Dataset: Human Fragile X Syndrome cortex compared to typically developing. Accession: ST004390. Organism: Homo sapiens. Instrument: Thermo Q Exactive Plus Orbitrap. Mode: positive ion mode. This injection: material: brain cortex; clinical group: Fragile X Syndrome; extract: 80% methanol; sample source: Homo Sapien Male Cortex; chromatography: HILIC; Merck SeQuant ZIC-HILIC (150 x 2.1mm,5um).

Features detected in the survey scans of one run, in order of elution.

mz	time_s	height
423.130	7	2.4e5
278.038	7	2.3e5
411.094	7	1.9e5
369.084	7	1.6e5
208.133	7	2.5e4
206.025	15	3.0e4
222.149	15	3.0e4
409.183	15	2.2e4
200.128	15	1.9e4
152.118	16	2.0e4
141.066	18	2.8e4
92.037	19	4.7e5
74.072	19	2.6e5
236.028	19	8.7e4
73.077	19	7.6e4
156.081	19	4.7e4
185.128	19	2.8e4
240.232	19	2.2e4
140.126	19	2.2e4
283.263	19	2.2e4
184.133	19	2.1e4
134.118	19	2.0e4
103.956	21	3.9e5
105.954	21	2.0e5
114.070	21	4.1e4
230.248	21	3.1e4
181.122	21	1.9e4
423.130	22	1.5e5
129.048	22	1.3e5
411.094	22	1.1e5
280.036	22	9.4e4
159.075	22	7.2e4
381.120	22	7.0e4
246.133	22	2.5e4
201.204	22	2.3e4
172.112	23	4.2e5
243.185	23	2.4e5
156.158	23	2.1e5
435.167	23	2.0e5
191.085	23	1.9e5
